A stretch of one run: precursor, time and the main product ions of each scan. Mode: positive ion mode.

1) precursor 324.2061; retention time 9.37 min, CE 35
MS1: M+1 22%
<peaks>
<Peak peak_mz="268.212" ab="100"/>
</peaks>

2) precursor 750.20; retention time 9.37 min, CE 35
<peaks>
<Peak peak_mz="383.397" ab="100"/>
<Peak peak_mz="657.628" ab="46"/>
<Peak peak_mz="676.790" ab="68"/>
<Peak peak_mz="691.150" ab="16"/>
<Peak peak_mz="692.734" ab="47"/>
<Peak peak_mz="714.889" ab="44"/>
<Peak peak_mz="721.962" ab="58"/>
<Peak peak_mz="732.043" ab="37"/>
</peaks>

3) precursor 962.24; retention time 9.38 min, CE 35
<peaks>
<Peak peak_mz="333.727" ab="94"/>
<Peak peak_mz="428.216" ab="76"/>
<Peak peak_mz="593.669" ab="100"/>
<Peak peak_mz="933.614" ab="42"/>
</peaks>

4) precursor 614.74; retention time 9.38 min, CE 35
<peaks>
<Peak peak_mz="252.108" ab="18"/>
<Peak peak_mz="289.060" ab="12"/>
<Peak peak_mz="515.782" ab="42"/>
<Peak peak_mz="524.536" ab="32"/>
<Peak peak_mz="534.283" ab="52"/>
<Peak peak_mz="556.267" ab="15"/>
<Peak peak_mz="569.867" ab="100"/>
<Peak peak_mz="573.050" ab="24"/>
<Peak peak_mz="579.310" ab="8"/>
<Peak peak_mz="604.844" ab="95"/>
</peaks>

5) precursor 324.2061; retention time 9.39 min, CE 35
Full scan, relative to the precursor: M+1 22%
<peaks>
<Peak peak_mz="268.183" ab="27"/>
<Peak peak_mz="269.193" ab="100"/>
</peaks>

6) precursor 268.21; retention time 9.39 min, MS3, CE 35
<peaks>
<Peak peak_mz="212.102" ab="100"/>
<Peak peak_mz="252.154" ab="4"/>
</peaks>

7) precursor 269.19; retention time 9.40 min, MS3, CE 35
<peaks>
<Peak peak_mz="212.052" ab="27"/>
<Peak peak_mz="213.102" ab="100"/>
<Peak peak_mz="253.149" ab="14"/>
</peaks>

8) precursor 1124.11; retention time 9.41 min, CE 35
<peaks>
<Peak peak_mz="638.672" ab="100"/>
<Peak peak_mz="881.171" ab="41"/>
<Peak peak_mz="951.105" ab="79"/>
<Peak peak_mz="960.453" ab="66"/>
</peaks>

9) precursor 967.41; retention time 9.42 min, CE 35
<peaks>
<Peak peak_mz="457.136" ab="100"/>
<Peak peak_mz="493.498" ab="58"/>
<Peak peak_mz="930.645" ab="53"/>
</peaks>

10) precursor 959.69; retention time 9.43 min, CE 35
<peaks>
<Peak peak_mz="863.209" ab="100"/>
</peaks>

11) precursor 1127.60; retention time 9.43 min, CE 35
<peaks>
<Peak peak_mz="667.062" ab="61"/>
<Peak peak_mz="827.917" ab="60"/>
<Peak peak_mz="1019.463" ab="100"/>
</peaks>

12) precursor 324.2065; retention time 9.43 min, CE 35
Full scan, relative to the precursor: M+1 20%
<peaks>
<Peak peak_mz="212.151" ab="4"/>
<Peak peak_mz="268.208" ab="39"/>
<Peak peak_mz="269.184" ab="100"/>
<Peak peak_mz="315.869" ab="6"/>
</peaks>

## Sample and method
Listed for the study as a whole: food metagenome, blank sample
Mass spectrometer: LTQ-FT (Thermo Fisher Scientific)
Run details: organism: food metagenome; food: Pork sausage Vienna
Study: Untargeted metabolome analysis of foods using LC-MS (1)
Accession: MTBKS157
